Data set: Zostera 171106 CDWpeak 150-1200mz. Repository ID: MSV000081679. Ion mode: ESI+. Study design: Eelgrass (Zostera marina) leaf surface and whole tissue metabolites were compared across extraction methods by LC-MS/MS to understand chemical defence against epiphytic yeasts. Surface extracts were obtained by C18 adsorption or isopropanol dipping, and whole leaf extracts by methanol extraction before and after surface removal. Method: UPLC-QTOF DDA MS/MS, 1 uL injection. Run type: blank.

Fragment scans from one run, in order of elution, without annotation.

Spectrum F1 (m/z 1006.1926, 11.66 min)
strong (>30%): 151.045 153.051 278.095 310.278 311.289 311.307 343.023 364.204 437.301 441.316 448.323 497.248 505.340 533.361 619.429 650.634 665.323 698.563 750.632 757.629 806.960 850.365

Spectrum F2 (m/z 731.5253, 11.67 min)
strong (>30%): 475.340 475.359
medium (5-30%): 181.084 239.239 453.354 453.371 461.337 462.330 476.339 476.357 551.498 551.521 573.474 573.494 574.500 656.160
weak (<5%): 182.086 439.359 454.362 503.367 559.466 573.524

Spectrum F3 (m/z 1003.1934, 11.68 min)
strong (>30%): 217.271 262.201 281.058 283.046 293.214 326.962 329.953 333.252 341.024 357.078 431.258 533.389 561.354 617.485 653.499 655.759 687.752 776.730 792.348 812.062 894.397 1003.193

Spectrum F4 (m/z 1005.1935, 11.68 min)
strong (>30%): 171.142 179.070 273.223 294.206 311.303 315.157 321.987 358.067 421.253 431.070 439.320 447.306 547.331 547.395 659.531 663.414 737.541 800.013 803.396 810.359 925.689 1003.275

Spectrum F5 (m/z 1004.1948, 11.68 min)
strong (>30%): 240.975 261.907 266.995 281.045 286.826 356.070 377.220 443.764 445.255 485.364 563.500 719.313 740.776 767.324 775.536 795.048 803.568 929.246 984.247 1002.278
medium (5-30%): 217.083 416.164

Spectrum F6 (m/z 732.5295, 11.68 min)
strong (>30%): 475.340 476.339
medium (5-30%): 181.072 181.087 435.471 447.299 453.356 454.359 461.318 462.326 467.322 467.391 476.360 477.330 477.346 551.487 551.506 551.525 552.510 573.479 573.498 574.493

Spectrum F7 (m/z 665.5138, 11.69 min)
strong (>30%): 283.259 283.270 311.296 665.510
medium (5-30%): 225.146 252.234 367.314 530.206 628.592 653.771

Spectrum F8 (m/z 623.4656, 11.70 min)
strong (>30%): 181.080 261.116 264.174 266.278 278.263 339.843 353.249 364.392 375.083 391.686 421.310 443.317 453.319 466.800 471.361 479.313 488.449 550.816 572.570 575.421 611.497 614.313

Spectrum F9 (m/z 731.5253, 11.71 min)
strong (>30%): 475.342
medium (5-30%): 181.079 181.088 309.281 447.309 453.352 461.317 461.332 467.378 475.374 476.336 476.354 489.362 551.500 551.520 552.514 573.484 574.487 574.511 579.529 597.506 658.111

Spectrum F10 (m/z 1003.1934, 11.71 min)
strong (>30%): 168.072 279.225 341.020 355.055 357.068 358.071 359.070 365.235 392.737 430.123 513.935 598.555 630.223 652.609 654.079 662.115 705.423 706.500 775.601 784.531 819.632 849.542

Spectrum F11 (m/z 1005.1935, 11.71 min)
strong (>30%): 207.093 275.723 287.200 297.078 301.777 311.296 311.308 349.207 382.854 407.250 439.317 462.316 520.558 531.686 650.456 666.852 673.501 747.823 784.971 793.356 852.716 961.737

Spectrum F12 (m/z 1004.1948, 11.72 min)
strong (>30%): 203.145 223.085 250.276 317.185 343.005 355.284 356.348 363.269 366.201 449.288 481.196 491.342 504.449 571.473 582.753 588.249 646.434 647.407 693.441 700.405 749.622 1002.422

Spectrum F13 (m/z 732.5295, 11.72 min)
strong (>30%): 475.344 476.348
medium (5-30%): 181.077 181.085 239.226 256.240 447.299 453.351 461.323 461.340 475.904 476.330 476.367 489.337 551.507 552.501 553.531 573.477 573.508 574.487 574.509 703.777

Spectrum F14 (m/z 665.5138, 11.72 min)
strong (>30%): 283.260 311.292
medium (5-30%): 177.127 409.142 474.342 488.269 628.570 628.589 630.570

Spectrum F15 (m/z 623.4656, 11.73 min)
strong (>30%): 159.121 165.033 166.070 214.182 237.243 284.293 340.357 368.351 381.173 439.315 451.285 465.339 528.384 532.673 547.440 548.445 572.452 593.770 611.417 612.646 621.896 623.459

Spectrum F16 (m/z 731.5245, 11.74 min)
strong (>30%): 181.088 475.316 475.338 475.359 476.356 551.503 551.524 573.481
medium (5-30%): 181.100 231.817 254.220 425.328 453.362 467.375 476.338 477.325 489.351 490.382 552.502 553.513 574.492 601.533

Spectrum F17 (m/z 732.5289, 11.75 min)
strong (>30%): 475.328 475.348
medium (5-30%): 181.081 181.086 221.235 447.315 453.355 453.372 461.323 461.340 468.375 476.335 476.359 489.363 551.504 551.523 552.508 573.478 573.498 574.498 674.606 732.532

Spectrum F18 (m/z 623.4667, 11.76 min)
strong (>30%): 180.077 191.031 267.162 311.335 321.124 327.170 364.206 365.192 369.399 381.164 400.307 448.864 471.783 487.317 549.434 583.514 585.511 590.797 594.463 606.622 607.569 610.776

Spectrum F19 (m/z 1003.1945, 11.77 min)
strong (>30%): 151.073 167.068 265.206 305.172 328.161 343.025 388.016 421.202 477.321 567.088 588.451 612.037 613.496 633.396 655.455 685.477 717.554 735.755 741.493 745.654 848.770 1003.200

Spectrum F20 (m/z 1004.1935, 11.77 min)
strong (>30%): 187.965 226.115 267.004 311.318 342.021 347.186 356.783 399.889 465.208 506.374 513.086 563.381 584.191 621.374 640.118 703.548 706.533 713.936 721.547 721.612 748.910 970.718

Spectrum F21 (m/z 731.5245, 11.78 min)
strong (>30%): 475.342 476.343 573.482
medium (5-30%): 181.081 447.306 453.360 461.313 461.336 476.359 478.386 490.379 551.509 552.512 573.507 587.504 601.524
weak (<5%): 221.237 494.785 503.409 565.519 574.489 609.257

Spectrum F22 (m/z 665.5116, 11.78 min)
strong (>30%): 283.264 311.296
medium (5-30%): 309.276 329.064 479.219 483.336 628.572

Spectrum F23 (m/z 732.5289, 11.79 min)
strong (>30%): 475.335
medium (5-30%): 181.085 291.189 447.308 449.315 453.350 453.368 461.316 474.059 475.370 476.318 476.347 477.340 551.497 551.521 573.448 573.478 573.500 574.488 579.553 601.534 732.528

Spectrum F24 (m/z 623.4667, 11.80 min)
strong (>30%): 205.089 223.031 243.220 279.126 283.267 307.194 358.366 381.133 450.346 453.306 462.213 465.256 537.455 583.306 587.373 593.695 597.044 606.346 606.638 607.522 607.615 611.464

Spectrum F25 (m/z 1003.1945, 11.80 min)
strong (>30%): 250.082 255.241 279.943 307.127 309.286 332.327 342.036 357.075 363.852 365.269 403.108 447.344 473.291 477.310 515.311 571.353 620.340 681.550 801.546 920.492
medium (5-30%): 446.106

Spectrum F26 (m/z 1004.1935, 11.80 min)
strong (>30%): 312.279 426.724 505.513 634.048 759.638 825.772
medium (5-30%): 179.075 268.004 306.859 311.290 344.029 363.257 365.097 385.180 420.025 448.354 460.655 601.504 817.514 822.997 892.205 919.116

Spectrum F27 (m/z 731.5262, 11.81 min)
strong (>30%): 475.342
medium (5-30%): 153.054 181.080 181.086 239.239 453.356 461.340 476.334 476.351 551.496 551.515 552.513 552.544 573.479 574.483
weak (<5%): 167.065 455.802 462.334 545.784 570.346 573.514 599.176

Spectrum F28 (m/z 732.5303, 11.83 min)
strong (>30%): 475.328 475.348 475.372 476.349 551.504 552.508 574.501
medium (5-30%): 181.077 181.088 182.092 453.355 461.319 476.326 477.355 503.378 551.524 553.512 559.232 573.476 600.473 602.522 663.516

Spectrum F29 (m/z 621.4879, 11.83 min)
strong (>30%): 154.058 250.245 279.211 298.224 325.287 358.199 375.976 379.156 381.165 458.318 462.336 469.286 477.337 496.304 548.441 548.604 553.354 586.519 594.460 605.466 606.638 621.485

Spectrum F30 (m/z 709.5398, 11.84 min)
strong (>30%): 195.105 413.306 709.542
medium (5-30%): 150.945 153.052 173.076 192.102 235.157 240.235 301.285 323.116 323.277 414.299 414.334 431.401 542.946 567.437 578.450 587.112 594.894 625.523 654.303

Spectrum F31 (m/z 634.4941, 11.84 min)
strong (>30%): 318.228 435.364 501.768 509.830 610.337

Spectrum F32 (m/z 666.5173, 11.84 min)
strong (>30%): 283.268 284.275 311.290 311.304 628.551
medium (5-30%): 230.000 236.242 283.255 284.261 312.282 451.225 523.380 601.373 645.599

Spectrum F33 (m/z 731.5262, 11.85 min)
strong (>30%): 475.343 551.500
medium (5-30%): 181.089 447.310 453.367 476.342 573.488 574.489 574.513
weak (<5%): 181.081 182.091 269.296 390.168 425.323 453.394 454.337 461.310 477.352 552.494 573.523 579.532 601.523

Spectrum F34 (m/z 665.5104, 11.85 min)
strong (>30%): 283.260 283.274 311.293
medium (5-30%): 281.137 297.182 309.280 361.427 628.577 643.400

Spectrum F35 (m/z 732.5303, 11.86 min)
strong (>30%): 475.343
medium (5-30%): 181.083 181.092 221.122 239.235 419.275 453.354 453.374 454.367 475.362 475.390 476.318 476.348 476.378 477.351 489.355 551.515 552.522 573.482 579.530 580.542 732.533

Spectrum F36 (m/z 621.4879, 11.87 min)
strong (>30%): 178.075 183.178 226.048 269.042 275.811 280.313 314.277 343.275 345.319 363.899 367.187 378.238 381.150 405.011 411.300 460.220 469.068 525.442 527.453 548.416 549.355 586.504

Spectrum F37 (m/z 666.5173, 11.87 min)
strong (>30%): 283.259 311.282 311.297
medium (5-30%): 256.192 277.943 283.272 312.300 381.311 393.236 629.556 631.485

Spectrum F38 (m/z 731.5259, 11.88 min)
strong (>30%): 475.345
medium (5-30%): 181.085 425.330 453.356 461.332 467.375 476.354 503.408 505.335 551.477 551.495 551.522 552.526 559.920 573.492 574.470 579.532 580.533 604.470
weak (<5%): 447.325 454.372 477.347

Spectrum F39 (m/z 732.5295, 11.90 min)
strong (>30%): 475.343 476.345
medium (5-30%): 181.080 181.090 355.297 447.317 448.317 449.367 453.354 453.369 454.355 504.396 531.413 551.488 551.507 551.524 552.503 564.299 573.480 573.493 579.570 644.550

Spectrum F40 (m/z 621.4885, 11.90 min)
strong (>30%): 163.969 238.836 289.190 309.321 329.860 352.274 383.170 421.368 465.350 509.964 515.372 534.604 547.439 549.391 563.543 568.934 577.346 606.648 619.331 621.480

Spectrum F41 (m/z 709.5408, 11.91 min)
strong (>30%): 311.282 325.232 326.273 335.251 340.118 413.301 413.313 414.818 424.324 427.325 435.339 439.346 443.136 448.296 449.380 463.406 473.327 482.353 528.401 585.395 597.403 655.463

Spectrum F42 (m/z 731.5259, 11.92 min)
strong (>30%): 475.342
medium (5-30%): 181.082 221.117 239.242 240.928 310.294 444.348 453.358 453.375 454.365 476.333 476.354 476.371 489.347 551.527 573.483 573.510 574.479 579.540 579.563 580.538 581.553

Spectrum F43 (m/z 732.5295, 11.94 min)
strong (>30%): 475.339
medium (5-30%): 181.084 182.087 239.233 272.268 447.315 453.362 454.360 461.322 476.338 476.362 477.340 551.509 552.493 552.524 561.423 573.488 574.491 577.479 579.538 601.497 602.545

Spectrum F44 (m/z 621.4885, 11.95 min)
strong (>30%): 621.497
medium (5-30%): 207.099 225.114 238.247 320.267 377.394 379.153 445.411 448.366 465.363 468.133 476.346 487.361 536.469 547.378 547.434 549.384 578.589 579.457 606.628

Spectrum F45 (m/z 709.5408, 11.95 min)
strong (>30%): 250.206 334.242 413.310 414.300 463.384 671.603
medium (5-30%): 309.280 312.291 411.330 413.288 429.368 436.320 443.383 464.388 489.544 496.050 540.412 541.386 571.495 585.466 655.527 691.534

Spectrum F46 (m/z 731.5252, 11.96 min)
strong (>30%): 475.344
medium (5-30%): 181.083 239.244 311.296 447.308 453.358 475.317 476.331 476.347 503.369 551.492 551.512 552.507 573.497 574.493
weak (<5%): 182.091 461.346 503.391 544.286 579.528 602.532 713.590

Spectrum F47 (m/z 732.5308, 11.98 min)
strong (>30%): 453.368 475.326 475.345 573.481
medium (5-30%): 167.067 171.137 181.079 181.091 447.299 447.317 448.300 453.346 461.323 476.344 551.504 552.519 573.507 574.497 579.539 589.537 642.670 661.549

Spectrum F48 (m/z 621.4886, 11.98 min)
strong (>30%): 152.929 191.145 207.134 209.088 252.244 271.984 313.276 320.326 336.253 366.332 408.284 424.358 433.370 511.838 526.459 547.414 548.402 549.577 563.437 583.561 584.511 621.481

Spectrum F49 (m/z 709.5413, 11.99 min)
strong (>30%): 182.087 235.203 292.205 311.298 335.251 391.239 413.289 413.309 413.854 525.210 557.101 601.448 671.524
medium (5-30%): 253.055 308.228 323.185 457.452 485.292 552.352 580.518 590.331 675.586

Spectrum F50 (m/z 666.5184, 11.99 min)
strong (>30%): 283.263 311.302
medium (5-30%): 198.113 232.220 373.274 400.300 524.804 553.402 557.240 622.992 630.564 663.842

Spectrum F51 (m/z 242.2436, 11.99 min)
strong (>30%): 160.947 165.139 174.019 186.226 200.240

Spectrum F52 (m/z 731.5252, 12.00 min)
strong (>30%): 181.087 475.338 475.353 476.348 573.501
medium (5-30%): 153.055 167.079 265.029 447.306 453.343 453.363 461.310 461.326 476.331 503.364 504.391 551.516 552.508 573.474 574.465 574.517 579.531
